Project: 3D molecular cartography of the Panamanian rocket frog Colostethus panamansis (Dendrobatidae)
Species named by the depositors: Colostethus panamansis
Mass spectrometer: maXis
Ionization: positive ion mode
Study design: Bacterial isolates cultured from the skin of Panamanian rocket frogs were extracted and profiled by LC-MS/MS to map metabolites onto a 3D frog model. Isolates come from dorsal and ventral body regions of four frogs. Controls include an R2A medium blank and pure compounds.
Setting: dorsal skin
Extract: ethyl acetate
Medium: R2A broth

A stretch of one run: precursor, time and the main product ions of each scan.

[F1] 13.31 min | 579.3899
133.0858: 100
177.1114: 59
166.0884: 24
283.1754: 21
144.0759: 21
221.1369: 20
333.1894: 19
377.2163: 19
188.1032: 13
421.2316: 9
525.2945: 8
117.0896: 8
569.3226: 8
146.0933: 8
124.0807: 8
155.1027: 7
199.1232: 7
239.1465: 7

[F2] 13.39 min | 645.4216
133.0855: 100
177.1106: 90
221.1383: 32
144.0786: 31
587.5436: 20
643.4676: 20
377.2107: 19
283.1714: 16
265.1598: 15
175.0950: 14
210.1147: 14
188.0975: 14
529.3736: 13
313.3108: 11
219.1225: 11
435.2148: 11
421.2395: 11
309.1918: 11

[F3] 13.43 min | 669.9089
133.0846: 100
177.1084: 53
144.0736: 39
283.1719: 39
221.1354: 36
333.1866: 29
188.1032: 24
210.1158: 24
175.0936: 22
199.1231: 19
117.0989: 17
427.3035: 16
377.2162: 15
551.2997: 15
615.5811: 14
421.2426: 14
251.1204: 13
137.0591: 13

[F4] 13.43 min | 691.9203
177.1086: 100
133.0830: 78
117.0912: 37
188.0978: 35
688.4426: 30
377.2061: 29
689.4858: 27
331.1636: 26
313.3109: 22
175.1301: 22
300.7251: 21
233.1717: 21
437.2291: 19
333.1815: 19
167.0313: 18
164.0942: 18
284.1805: 18
239.1449: 17

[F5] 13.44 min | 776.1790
355.0690: 100
299.0600: 65
359.0265: 50
223.0624: 36
356.0692: 33
371.1013: 31
285.0092: 24
429.0881: 22
225.0422: 17
360.0270: 17
357.0677: 16
300.0606: 16
373.0846: 13
167.0551: 11
281.0500: 10
341.0169: 10
372.0998: 10
297.0797: 9

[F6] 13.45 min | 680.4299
551.3281: 100
495.2637: 96
619.4997: 66
663.4528: 52
607.3890: 51
496.2669: 38
620.5041: 32
552.3322: 32
608.3955: 29
439.2066: 25
664.4607: 17
440.2021: 10
553.3422: 9
642.4787: 9
497.2675: 9
650.9191: 8
609.4032: 8
384.1394: 8

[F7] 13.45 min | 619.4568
376.3145: 100
266.1736: 91
616.5808: 54
540.0014: 42
617.5834: 30
477.9942: 23
377.3141: 22
617.4680: 14
559.5103: 13
560.5222: 12
617.3268: 11
558.0076: 10
615.5916: 9
616.4713: 9
573.3576: 7
587.3578: 7
267.1745: 6
393.9629: 6

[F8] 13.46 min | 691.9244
177.1081: 100
133.0845: 81
421.2462: 73
144.0752: 57
313.3056: 56
283.1801: 45
221.1375: 45
188.1057: 40
210.1164: 39
232.1268: 36
309.1244: 35
117.0943: 34
273.1265: 34
688.4330: 32
641.6132: 31
426.2313: 31
689.3602: 30
134.0907: 30

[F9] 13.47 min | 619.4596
266.1718: 100
376.3193: 82
616.5820: 66
617.5836: 41
377.3226: 23
559.5229: 23
267.1768: 22
617.4787: 19
477.9915: 15
560.5156: 13
540.0157: 10
237.1414: 10
558.0267: 10
615.5718: 9
531.4333: 8
103.0514: 7
101.0719: 7
393.9827: 7

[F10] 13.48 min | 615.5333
376.3130: 100
266.1739: 81
613.3691: 25
559.5361: 22
288.0916: 21
584.8749: 21
295.1473: 19
613.5060: 19
163.0320: 18
309.1660: 18
251.1285: 18
133.0837: 17
613.5485: 17
194.0880: 16
398.1869: 16
127.1105: 16
209.1094: 16
227.1239: 16

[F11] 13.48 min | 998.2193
355.0666: 100
371.1007: 82
359.0256: 66
356.0703: 65
429.0891: 61
299.0622: 48
430.0934: 31
357.0666: 30
223.0625: 23
167.0542: 19
300.0554: 17
503.0970: 17
373.0882: 17
360.0305: 17
372.0933: 16
303.0238: 16
239.0906: 15
285.0072: 14

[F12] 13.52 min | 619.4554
376.3188: 100
266.1723: 76
616.5846: 64
617.5931: 34
617.4833: 15
540.0027: 13
377.3292: 12
477.9959: 11
615.5794: 10
267.1733: 10
559.5170: 9
415.9708: 5
616.4772: 5
378.3327: 5
327.1723: 5
251.1254: 4
195.1043: 4
558.0170: 4

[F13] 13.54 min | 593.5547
310.3133: 100
309.3253: 24
327.3376: 23
311.3052: 10
123.0893: 9
221.1222: 7
505.3503: 6
590.5396: 6
197.0836: 6
212.1011: 6
529.3315: 6
309.2689: 6
135.1127: 5
282.2864: 5
145.1312: 5
272.1145: 5
198.0508: 5
338.3475: 5

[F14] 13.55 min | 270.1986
225.1584: 100
226.1438: 40
168.1006: 39
140.1062: 23
207.1536: 20
98.0600: 20
167.1195: 20
126.0906: 12
179.1167: 10
169.0826: 8
208.1575: 8
224.1251: 7
227.1545: 6
112.0729: 4
100.0764: 4
139.0955: 4
171.1475: 4
149.0830: 4

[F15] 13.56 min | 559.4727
151.0770: 100
499.3522: 74
136.0633: 66
254.1194: 65
360.3246: 60
166.0867: 58
123.0782: 56
235.1331: 56
137.0943: 55
421.2717: 55
341.2664: 54
405.2031: 54
181.1188: 52
210.0881: 51
133.0872: 50
239.1023: 48
347.3004: 48
267.1194: 47

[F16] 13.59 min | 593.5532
310.3116: 100
309.3237: 27
311.3163: 23
327.3386: 19
310.2541: 6
160.1176: 6
328.3427: 5
328.3173: 5
212.1902: 5
226.1919: 5
399.2129: 4
308.2942: 4
423.1315: 4
137.0606: 4
135.1020: 4
455.3816: 4
354.3270: 4
591.5251: 4

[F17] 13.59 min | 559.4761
188.1034: 100
406.2003: 89
557.4244: 87
209.1147: 84
299.1593: 80
417.4068: 80
525.4266: 80
251.1275: 79
111.0791: 78
341.1573: 78
499.4410: 78
461.1224: 77
296.1516: 76
297.0567: 76
473.4284: 75
140.8996: 72
500.3632: 72
501.4016: 70

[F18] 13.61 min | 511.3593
509.4018: 100
137.1291: 99
254.2554: 97
141.0554: 96
509.5542: 89
282.2994: 87
153.0942: 84
195.1081: 82
509.3454: 82
125.0221: 81
449.2424: 79
411.3297: 75
197.1317: 74
338.2018: 72
255.2229: 68
207.1036: 65
297.1003: 65
195.1363: 64

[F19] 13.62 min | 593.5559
310.3067: 100
309.3236: 27
311.3110: 26
327.3351: 17
328.3410: 5
265.1118: 4
162.9495: 4
181.0799: 4
183.0327: 4
562.3527: 4
590.5565: 4
132.9859: 4
307.1486: 3
123.0807: 3
227.0969: 3
195.0965: 3
197.0779: 3
591.3817: 3

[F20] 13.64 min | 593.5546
310.3069: 100
311.3111: 31
327.3372: 23
309.3272: 14
328.3449: 9
338.3398: 7
219.1294: 4
309.2855: 4
311.2730: 4
235.1339: 4
339.3326: 4
325.1526: 4
347.1522: 3
349.1606: 3
443.3087: 3
312.3220: 3
226.1752: 3
310.2540: 3

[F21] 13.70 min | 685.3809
359.0269: 100
167.0558: 73
355.0680: 69
429.0882: 56
239.0901: 51
225.0447: 49
619.4937: 47
682.2643: 41
341.0134: 39
407.2941: 33
137.0896: 33
221.1186: 33
683.4421: 33
608.3904: 32
281.0987: 30
168.0554: 30
299.0651: 29
195.1081: 29

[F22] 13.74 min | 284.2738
225.1648: 100
207.1492: 98
153.0958: 69
96.0844: 66
169.1067: 48
226.1400: 48
140.1083: 43
144.1343: 43
102.0810: 42
175.0850: 39
168.1006: 36
181.1304: 36
199.0640: 36
180.0983: 35
141.1079: 34
230.1709: 34
185.1012: 33
181.0521: 31

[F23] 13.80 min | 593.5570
310.3065: 100
311.3126: 24
591.3899: 16
327.3348: 16
309.3318: 14
328.3401: 6
590.3842: 5
123.0797: 4
207.0677: 4
285.0703: 4
312.3213: 4
337.1251: 4
248.9886: 4
275.0590: 4
314.3257: 4
132.1004: 4
393.2616: 4
227.2007: 4

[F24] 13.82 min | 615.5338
376.3191: 100
613.4000: 77
374.3018: 59
613.5512: 59
613.4824: 52
266.1624: 50
267.9995: 50
199.1283: 45
265.9351: 44
181.0855: 44
235.0983: 42
255.1191: 42
578.4407: 42
271.1132: 41
223.0882: 40
231.1098: 40
183.0808: 39
195.0662: 38

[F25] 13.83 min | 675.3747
615.5840: 100
619.4962: 64
616.5780: 45
294.2117: 30
325.1570: 23
179.0673: 19
672.4275: 19
165.0142: 18
195.0973: 18
266.1672: 18
209.0685: 17
673.3381: 17
672.9625: 17
342.1493: 16
115.0777: 16
139.0356: 16
291.9782: 16
376.3235: 16

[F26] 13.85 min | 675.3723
615.5715: 100
616.5796: 54
619.5007: 40
673.3502: 28
673.5331: 28
175.0336: 25
620.5020: 24
375.2155: 24
616.4894: 23
335.1511: 22
123.0396: 22
365.1761: 21
672.4304: 21
109.0922: 20
235.1524: 20
573.5446: 19
179.0687: 19
295.1361: 19

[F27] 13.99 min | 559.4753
315.1533: 100
557.4908: 92
309.1646: 44
423.2046: 43
152.9966: 42
239.0114: 39
379.1821: 37
132.9850: 35
271.1094: 35
251.0356: 32
216.9162: 32
523.1366: 32
267.1627: 31
281.2873: 30
294.1300: 30
499.2523: 29
325.1548: 28
368.1375: 28

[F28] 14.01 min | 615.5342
315.1525: 100
216.9220: 51
611.9109: 46
199.1342: 41
613.5297: 40
559.5051: 36
206.8908: 33
431.1001: 30
316.1495: 29
529.2368: 28
353.1663: 28
167.0989: 26
481.2361: 26
336.1728: 26
279.1617: 25
226.9501: 24
185.1614: 24
287.1187: 24

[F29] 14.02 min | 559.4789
315.1575: 100
158.9639: 38
216.9228: 31
557.4851: 30
191.0280: 28
231.0930: 27
279.1216: 26
203.0712: 26
295.1119: 24
557.2523: 24
260.1606: 24
242.9462: 23
175.0320: 22
372.9600: 22
556.6902: 20
119.0814: 20
277.2050: 20
301.2113: 20

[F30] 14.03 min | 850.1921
355.0692: 100
299.0598: 41
371.0961: 31
359.0267: 29
223.0633: 26
429.0846: 25
373.0800: 25
356.0710: 20
357.0667: 15
285.0105: 14
360.0308: 14
225.0400: 13
300.0623: 13
281.0499: 11
372.0999: 11
297.0859: 10
361.0234: 9
341.0103: 9

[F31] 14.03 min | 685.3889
615.5832: 100
216.9211: 99
315.1502: 96
208.8956: 95
206.8934: 93
101.0697: 73
376.9786: 68
495.2549: 67
237.1056: 65
559.5502: 64
218.9162: 63
431.1345: 56
665.2586: 56
131.0039: 55
168.1111: 55
227.1945: 52
326.2849: 52
196.8820: 52

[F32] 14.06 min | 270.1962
225.1580: 100
226.1413: 46
207.1476: 26
126.0895: 22
169.0838: 15
144.0813: 14
168.0999: 13
140.1132: 12
150.0845: 10
230.1404: 10
99.0642: 9
206.1135: 9
112.0733: 8
158.1827: 7
253.1508: 7
224.1348: 7
132.9844: 7
164.0755: 7

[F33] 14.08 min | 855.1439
355.0703: 100
357.0656: 65
216.9220: 59
356.0704: 51
301.0621: 41
223.0624: 40
300.0614: 37
361.0308: 34
373.0920: 33
431.0853: 30
359.0341: 29
299.0602: 27
286.0136: 27
371.0995: 27
206.8883: 24
285.0129: 23
266.8442: 23
358.0744: 23

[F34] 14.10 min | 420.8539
158.9637: 100
226.9513: 51
216.9175: 44
286.9891: 12
322.1379: 9
218.9150: 9
312.2363: 8
362.2256: 7
253.9729: 7
243.1362: 7
141.0128: 7
321.1387: 7
223.8793: 6
131.0063: 6
350.2102: 6
123.1208: 6
223.0939: 6
349.1651: 6

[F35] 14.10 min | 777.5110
226.9514: 100
251.0310: 45
216.9224: 40
206.8938: 30
115.0892: 25
743.9725: 25
266.8421: 25
312.0411: 20
458.7791: 19
377.2478: 18
258.9375: 18
367.0054: 18
427.1106: 17
775.5499: 17
106.9656: 16
232.0971: 16
322.9021: 16
229.0194: 16

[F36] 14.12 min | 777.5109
158.9645: 100
216.9252: 80
226.9496: 57

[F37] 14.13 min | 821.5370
226.9503: 100
216.9227: 88
218.9178: 36
352.8987: 32
420.8870: 29
158.9656: 27
412.8529: 23
478.8393: 22
342.8702: 22
410.8508: 21
133.0802: 20
422.8911: 16

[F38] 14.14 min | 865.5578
226.9515: 100
216.9211: 46
251.0298: 44
284.9099: 38
218.9168: 35

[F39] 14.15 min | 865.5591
226.9509: 100
158.9616: 50

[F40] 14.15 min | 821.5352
226.9504: 100
216.9215: 79
412.8557: 22

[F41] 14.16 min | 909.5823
226.9515: 100
430.9134: 50
362.9258: 45
133.0861: 24
498.9026: 18
905.7021: 18
294.9359: 17
566.8848: 14
158.9652: 14

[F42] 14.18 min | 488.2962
158.9624: 100
216.9186: 83
226.9496: 57
481.2621: 31
177.1136: 26

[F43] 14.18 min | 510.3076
510.3443: 100

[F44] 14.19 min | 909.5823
226.9503: 100
362.9260: 61
430.9137: 37
498.9049: 14
294.9402: 13
158.9625: 12
566.8928: 10

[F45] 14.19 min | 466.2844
226.9510: 100
158.9644: 49
329.2398: 17
463.7423: 16
331.0034: 15
223.1042: 15
399.2859: 15
421.2473: 14
211.0901: 13
124.0839: 13
210.1257: 12
464.3768: 11
397.0837: 10
254.1081: 10
133.0806: 9

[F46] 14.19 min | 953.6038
226.9511: 100
362.9247: 29
216.9182: 27

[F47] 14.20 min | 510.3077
510.3432: 100

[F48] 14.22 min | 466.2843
226.9499: 100
404.2534: 67
437.2398: 66
158.9605: 47
447.3093: 36
253.2894: 35
377.2065: 35
413.8101: 33
177.1114: 31
405.2764: 31
421.2439: 31
360.2244: 27
402.2562: 27
464.3148: 26
375.1945: 25
261.0277: 25
421.2957: 24
221.1359: 23

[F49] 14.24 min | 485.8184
481.2602: 100
177.1103: 74
133.0869: 51
377.2167: 32
437.2326: 24
216.9221: 18
239.1489: 18
482.2652: 18
124.0800: 17
144.0764: 15
166.0864: 15
444.3601: 15
471.3297: 14
221.1441: 13
375.1984: 13
178.1180: 13
393.2076: 13
465.2811: 12

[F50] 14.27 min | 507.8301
177.1113: 100
133.0859: 98
221.1396: 44
377.2122: 43
481.2619: 42
333.1876: 40
188.1024: 31
144.0770: 30
421.2358: 23
283.1766: 21
210.1139: 19
463.2506: 18
482.2695: 15
375.2000: 15
309.1892: 15
422.2429: 15
419.2236: 13
437.2399: 13

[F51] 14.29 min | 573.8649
133.0863: 100
177.1113: 91
221.1381: 52
166.0876: 44
144.0766: 43
188.0989: 34
569.3118: 32
377.2126: 26
421.2419: 25
283.1781: 22
525.2812: 22
419.2295: 21
333.1856: 21
327.2085: 15
175.0941: 15
543.3796: 15
210.1125: 14
178.1156: 13

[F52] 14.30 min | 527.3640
133.0842: 100
177.1123: 99
525.2881: 57
377.2120: 48
283.1743: 47
221.1370: 30
166.0896: 30
144.0769: 27
421.2404: 25
188.1020: 18
469.3464: 16
175.0907: 11
437.2401: 11
469.3893: 11
419.2207: 11
481.2571: 11
239.1473: 11
503.3089: 10

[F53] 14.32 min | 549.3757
133.0845: 100
177.1113: 98
221.1383: 37
377.2115: 31
283.1742: 27
525.2822: 24
421.2375: 21
333.1854: 21
166.0883: 20
265.1631: 16
232.1253: 13
375.1984: 11
117.0903: 10
144.0762: 10
481.2585: 9
499.3549: 9
485.3465: 9
327.1975: 9

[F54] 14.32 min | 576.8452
166.0876: 100
133.0849: 95
177.1128: 94
421.2352: 66
377.2135: 63
188.1045: 62
144.0757: 54
569.3093: 50
283.1717: 48
221.1377: 37
573.3809: 33
525.2944: 31
333.1824: 29
97.1023: 27
232.1263: 25
571.4166: 25
289.1575: 25
499.3550: 24

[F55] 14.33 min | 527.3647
177.1089: 100
133.0863: 69
525.2925: 68
221.1370: 37
283.1756: 27
427.2954: 25
188.1064: 24
377.2155: 24
117.0924: 18
463.2512: 17
289.1604: 16
333.1898: 15
413.2854: 14
471.3253: 13
421.2475: 12
261.1308: 12
210.1144: 12
515.3478: 11

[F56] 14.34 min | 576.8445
177.1106: 100
133.0855: 85
377.2189: 43
283.1745: 36
144.0772: 36
421.2395: 35
166.0887: 33
221.1377: 33
574.3773: 32
569.3163: 24
573.3683: 24
188.1013: 22
485.3372: 21
573.8740: 18
175.0935: 18
391.1923: 14
471.3317: 14
439.2498: 13

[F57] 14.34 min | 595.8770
133.0846: 100
177.1121: 83
144.0737: 35
166.0856: 32
310.3069: 29
188.1009: 28
569.3195: 26
221.1382: 25
283.1761: 17
421.2428: 17
377.2154: 17
327.3341: 15
161.1138: 12
571.3427: 11
375.1931: 11
284.1826: 11
481.2647: 11
155.0999: 10

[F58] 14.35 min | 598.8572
144.0773: 100
177.1140: 81
377.2071: 71
596.3751: 68
166.0915: 65
595.8992: 60
419.2202: 58
210.1169: 58
133.0868: 54
283.1744: 54
421.2455: 49
569.3059: 47
221.1376: 46
188.1010: 44
595.3942: 42
289.1702: 34
523.2751: 34
287.1470: 34

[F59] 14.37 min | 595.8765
133.0841: 100
177.1105: 59
221.1372: 32
333.1895: 30
569.3237: 30
421.2385: 22
155.1003: 20
283.1730: 20
377.2155: 18
210.1161: 15
117.0899: 15
166.0904: 14
570.3242: 13
310.3031: 13
188.1012: 13
144.0779: 12
419.2292: 12
311.3143: 12

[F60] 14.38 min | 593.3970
133.0849: 100
177.1117: 56
221.1369: 36
283.1700: 26
377.2080: 19
333.1776: 18
371.2305: 18
310.3095: 17
102.0690: 16
457.3093: 16
571.8217: 15
175.0937: 15
175.0273: 15
166.0971: 13
169.1943: 13
178.1165: 13
573.3386: 13
314.2415: 13
